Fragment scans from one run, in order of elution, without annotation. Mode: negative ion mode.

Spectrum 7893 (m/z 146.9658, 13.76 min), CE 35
[61.9881, 100]

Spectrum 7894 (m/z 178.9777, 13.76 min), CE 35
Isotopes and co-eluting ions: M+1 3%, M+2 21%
[67.9407, 4] [90.9979, 86] [92.0644, 3] [94.9927, 6] [131.1434, 3] [134.9877, 100] [147.1852, 4] [178.9775, 12]

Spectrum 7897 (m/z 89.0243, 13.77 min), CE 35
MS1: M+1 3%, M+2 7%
[57.7423, 14] [75.7851, 16] [77.7840, 17] [83.0973, 16] [85.2364, 18] [89.0242, 100]

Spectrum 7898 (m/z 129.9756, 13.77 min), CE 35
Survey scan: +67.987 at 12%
[61.9881, 100] [86.0232, 2] [115.9814, 2] [118.9113, 2]

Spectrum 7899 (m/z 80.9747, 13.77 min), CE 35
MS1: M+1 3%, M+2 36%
[54.1526, 100] [58.1435, 83] [63.6638, 97]

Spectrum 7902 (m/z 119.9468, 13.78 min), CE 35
[53.0523, 10] [59.7412, 10] [60.5218, 13] [61.9880, 100] [74.7737, 9] [87.2002, 10] [100.5237, 10]

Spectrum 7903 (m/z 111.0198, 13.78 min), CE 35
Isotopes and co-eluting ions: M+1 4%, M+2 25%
[64.2141, 62] [66.6459, 52] [72.1974, 60] [72.9793, 61] [75.5158, 63] [94.9008, 63] [96.4735, 52] [98.4040, 57] [100.3249, 59] [103.4685, 53] [103.7327, 64] [111.0196, 100]

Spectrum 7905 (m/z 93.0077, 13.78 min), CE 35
[55.3148, 94] [56.9593, 90] [58.1473, 97] [59.3297, 94] [59.3353, 94] [63.9319, 94] [73.6861, 97] [84.3232, 91] [89.4315, 100]

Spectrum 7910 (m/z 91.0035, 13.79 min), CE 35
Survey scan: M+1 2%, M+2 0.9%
[72.9877, 87] [73.0351, 100] [87.1230, 95] [87.9365, 93]

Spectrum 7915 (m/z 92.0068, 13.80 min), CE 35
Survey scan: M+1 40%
[53.2541, 85] [54.1093, 100] [60.1804, 99] [68.0370, 92] [81.4398, 92]

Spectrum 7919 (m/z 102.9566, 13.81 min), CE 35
[51.1377, 100] [56.9347, 97] [63.5982, 92] [69.8511, 84]

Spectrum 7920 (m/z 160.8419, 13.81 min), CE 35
[87.0009, 24] [103.0012, 23] [104.9857, 36] [115.0178, 23] [117.1298, 23] [132.9807, 23] [141.9724, 24] [160.8418, 100]

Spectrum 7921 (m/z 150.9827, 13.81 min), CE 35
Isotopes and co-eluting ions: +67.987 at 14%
[50.6434, 52] [57.6949, 58] [58.6979, 57] [63.0029, 99] [71.5365, 51] [89.8957, 59] [106.9924, 100]

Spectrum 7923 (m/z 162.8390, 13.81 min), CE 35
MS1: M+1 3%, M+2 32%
[61.9881, 50] [63.8840, 31] [69.0394, 32] [138.9454, 41] [140.9948, 35] [162.8389, 100]

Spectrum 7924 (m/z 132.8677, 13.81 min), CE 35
[68.9950, 42] [70.9836, 45] [93.0178, 46] [111.9461, 41] [123.8948, 41] [132.8674, 100]

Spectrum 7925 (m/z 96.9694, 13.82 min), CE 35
[78.9588, 100] [79.9571, 91] [80.0571, 6] [94.1059, 6]

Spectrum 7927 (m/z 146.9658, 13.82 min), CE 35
[61.9881, 100]

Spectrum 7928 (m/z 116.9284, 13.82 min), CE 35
[73.0290, 22] [73.0743, 6] [99.9255, 100] [116.9283, 84]

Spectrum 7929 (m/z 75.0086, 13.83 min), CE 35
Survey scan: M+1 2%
[59.1699, 14] [75.0085, 100]

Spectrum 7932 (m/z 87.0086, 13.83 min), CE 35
[51.3096, 94] [52.0347, 97] [62.8461, 91] [64.0517, 100] [68.6166, 95] [70.6429, 98]

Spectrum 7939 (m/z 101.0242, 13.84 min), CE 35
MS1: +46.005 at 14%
[50.8185, 92] [60.7508, 100] [61.1665, 97] [70.7341, 85]

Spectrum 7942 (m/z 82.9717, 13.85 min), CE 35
[50.9763, 88] [51.8523, 79] [62.8536, 95] [66.7421, 100] [68.5849, 80] [71.3300, 96]

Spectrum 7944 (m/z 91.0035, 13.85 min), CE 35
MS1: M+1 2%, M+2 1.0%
[51.2019, 82] [56.6466, 100] [63.5196, 95] [63.5498, 86] [66.3707, 88]

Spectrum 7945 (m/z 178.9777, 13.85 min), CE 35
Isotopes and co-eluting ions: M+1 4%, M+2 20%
[72.9122, 4] [84.0520, 4] [90.9978, 100] [129.9529, 4] [134.9876, 95] [178.9767, 7]

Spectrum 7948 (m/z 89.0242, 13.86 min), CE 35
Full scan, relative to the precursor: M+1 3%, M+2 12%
[50.4751, 14] [52.2854, 13] [58.3254, 15] [61.2748, 15] [70.3309, 17] [72.7836, 15] [76.7553, 14] [85.7141, 16] [89.0241, 100]

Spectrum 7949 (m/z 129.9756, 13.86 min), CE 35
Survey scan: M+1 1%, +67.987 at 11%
[61.9881, 100] [84.0154, 1] [84.0416, 2] [112.1423, 1]

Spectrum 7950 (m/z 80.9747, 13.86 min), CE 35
[54.8987, 81] [57.0804, 96] [58.0019, 71] [59.9850, 81] [64.0566, 81] [64.0844, 74] [69.0702, 85] [70.9021, 72] [71.9881, 68] [72.0691, 88] [75.9055, 88] [76.0273, 94] [79.0957, 100]

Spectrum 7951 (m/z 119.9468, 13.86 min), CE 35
[58.1193, 10] [58.6645, 9] [60.2647, 9] [61.9881, 100] [67.8520, 11] [84.8470, 11] [93.1853, 10] [106.1331, 10]

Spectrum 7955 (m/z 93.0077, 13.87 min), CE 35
[50.5387, 74] [64.5174, 89] [67.1365, 100] [70.8130, 97] [79.0736, 86] [86.8061, 92] [88.7801, 99]

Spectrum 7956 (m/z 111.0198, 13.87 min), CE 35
[50.4235, 76] [59.0320, 74] [61.4985, 94] [67.2165, 77] [75.0325, 96] [75.7299, 78] [78.9587, 100] [83.4494, 75]

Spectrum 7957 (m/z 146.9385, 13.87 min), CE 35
[61.9881, 100]

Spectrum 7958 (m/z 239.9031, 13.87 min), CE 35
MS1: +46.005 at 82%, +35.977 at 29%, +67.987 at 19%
[55.9836, 84] [59.0196, 100] [86.8685, 88] [112.0663, 95] [179.8563, 97]

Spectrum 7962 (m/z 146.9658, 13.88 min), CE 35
[61.9881, 100]

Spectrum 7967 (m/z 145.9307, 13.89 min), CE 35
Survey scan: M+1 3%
[54.1180, 23] [58.8063, 21] [61.6697, 25] [61.9879, 100] [76.0673, 24] [80.5887, 20] [82.6544, 22] [91.3802, 23] [91.5381, 22] [92.9294, 20] [94.2237, 23] [117.2293, 21]

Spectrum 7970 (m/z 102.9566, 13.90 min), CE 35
[52.2271, 100] [69.7341, 85] [73.8568, 82]

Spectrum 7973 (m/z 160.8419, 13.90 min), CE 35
[58.9789, 30] [95.0851, 27] [104.9860, 39] [160.8417, 100]

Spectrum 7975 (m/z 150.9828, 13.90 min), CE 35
[61.4786, 44] [63.0028, 100] [86.1892, 42] [88.2994, 46] [106.9927, 68] [110.3364, 38] [124.4241, 37] [135.6149, 39] [139.8931, 41] [143.6289, 45]

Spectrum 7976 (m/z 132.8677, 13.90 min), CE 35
[63.3611, 70] [67.2413, 59] [70.4721, 58] [92.1872, 70] [102.1481, 63] [103.7709, 69] [106.2894, 71] [107.6039, 67] [115.5973, 61] [132.8674, 100]

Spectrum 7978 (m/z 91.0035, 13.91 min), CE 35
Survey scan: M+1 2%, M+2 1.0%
[51.9316, 75] [56.2714, 71] [57.3379, 75] [73.4630, 100] [75.1427, 77] [80.6878, 79] [87.1758, 75]

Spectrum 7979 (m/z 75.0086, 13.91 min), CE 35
[50.1216, 11] [65.7726, 10] [67.0727, 11] [75.0084, 100]

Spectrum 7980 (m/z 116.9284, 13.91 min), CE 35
[56.0314, 5] [61.0207, 5] [61.0808, 5] [73.0290, 17] [99.9255, 100] [101.9547, 5] [102.0607, 5] [116.9282, 84]

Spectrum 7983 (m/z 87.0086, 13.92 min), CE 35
[52.2325, 94] [52.2625, 94] [63.7191, 91] [67.7037, 95] [71.3709, 84] [87.0084, 100]

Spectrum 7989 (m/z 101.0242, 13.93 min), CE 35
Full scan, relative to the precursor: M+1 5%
[54.9211, 100] [59.9327, 95] [71.9023, 95] [73.9195, 92]

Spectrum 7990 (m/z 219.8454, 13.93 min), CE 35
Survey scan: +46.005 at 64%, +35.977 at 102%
[71.0404, 53] [90.0834, 51] [95.0101, 64] [119.1584, 65] [123.0184, 51] [128.9363, 63] [129.8667, 100] [144.0283, 57]

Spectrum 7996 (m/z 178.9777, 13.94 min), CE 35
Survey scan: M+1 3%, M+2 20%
[90.9978, 100] [94.9927, 8] [134.9876, 98] [170.8892, 4] [178.9775, 13]

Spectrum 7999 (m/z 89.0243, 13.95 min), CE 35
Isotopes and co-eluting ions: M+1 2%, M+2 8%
[51.7529, 17] [61.3328, 14] [82.1405, 16] [89.0241, 100]

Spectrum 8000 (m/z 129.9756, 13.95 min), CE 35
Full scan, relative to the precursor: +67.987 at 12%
[51.1976, 1] [52.4457, 2] [58.8467, 1] [61.9881, 100] [74.8616, 1] [80.5035, 1]

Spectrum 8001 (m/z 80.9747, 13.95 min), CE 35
[52.7116, 85] [56.3360, 82] [56.6761, 86] [57.3843, 78] [60.2330, 84] [64.1192, 100]

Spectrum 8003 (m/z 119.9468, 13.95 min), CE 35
[54.5414, 11] [61.9881, 100] [71.3204, 12] [77.4723, 10] [80.8807, 11] [83.2648, 11] [87.3193, 10] [92.4704, 12] [98.1698, 11]

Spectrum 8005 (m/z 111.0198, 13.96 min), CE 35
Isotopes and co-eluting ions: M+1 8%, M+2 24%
[84.9698, 43] [96.1101, 48] [101.0361, 47] [111.0196, 100]

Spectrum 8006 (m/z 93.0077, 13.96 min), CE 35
[51.0742, 85] [54.8241, 94] [57.7097, 79] [60.5721, 76] [63.2989, 91] [63.7606, 81] [76.0993, 100]

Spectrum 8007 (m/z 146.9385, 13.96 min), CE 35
[61.9881, 100]

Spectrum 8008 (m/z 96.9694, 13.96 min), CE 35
[60.1048, 6] [73.7983, 7] [75.8461, 6] [78.9588, 99] [79.9571, 100] [93.7697, 7]

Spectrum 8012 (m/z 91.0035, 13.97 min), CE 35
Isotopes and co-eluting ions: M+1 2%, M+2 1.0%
[50.9217, 82] [51.3995, 100] [53.4107, 88] [58.2386, 99] [59.7002, 86] [75.4596, 84] [83.8902, 84]

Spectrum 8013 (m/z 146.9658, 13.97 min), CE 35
[61.9881, 100]

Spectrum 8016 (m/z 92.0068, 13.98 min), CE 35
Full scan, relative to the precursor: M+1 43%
[54.3671, 81] [57.7154, 71] [58.5752, 100] [66.1967, 72] [69.3747, 68] [73.4454, 91] [88.0450, 76]

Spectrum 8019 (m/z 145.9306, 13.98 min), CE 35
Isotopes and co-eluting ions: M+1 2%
[50.3474, 32] [61.9879, 100] [63.3956, 32] [64.3856, 35] [73.7895, 37] [77.4526, 38] [81.4091, 33] [82.2265, 32] [82.8204, 35] [104.7451, 35] [126.1210, 33] [126.7769, 33] [138.2515, 31]

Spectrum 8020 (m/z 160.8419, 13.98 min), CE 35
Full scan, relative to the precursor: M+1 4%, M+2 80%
[52.0696, 27] [55.9864, 29] [110.1403, 28] [132.9806, 41] [133.8956, 27] [145.0441, 36] [160.8417, 100]

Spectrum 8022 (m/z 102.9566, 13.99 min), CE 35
[50.4777, 75] [56.4706, 80] [58.0944, 83] [58.4143, 100] [66.8269, 77] [72.7632, 84] [81.8779, 81] [92.9813, 82] [97.3671, 75] [98.4657, 91]

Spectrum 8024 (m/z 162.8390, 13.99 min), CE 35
[54.8178, 41] [80.1492, 42] [94.7447, 40] [103.8729, 41] [107.6849, 40] [134.1423, 44] [162.8391, 100]

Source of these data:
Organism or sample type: Vibrio cholerae
MS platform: Thermo Fusion Orbitrap
Study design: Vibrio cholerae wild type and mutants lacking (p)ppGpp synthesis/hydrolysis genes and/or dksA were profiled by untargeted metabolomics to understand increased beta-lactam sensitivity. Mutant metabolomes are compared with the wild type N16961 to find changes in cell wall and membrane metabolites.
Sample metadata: method: rp neg; strain: N16961 background; material: bacterial cells; sample source: Bacterial origin; factor: mutanat
Study: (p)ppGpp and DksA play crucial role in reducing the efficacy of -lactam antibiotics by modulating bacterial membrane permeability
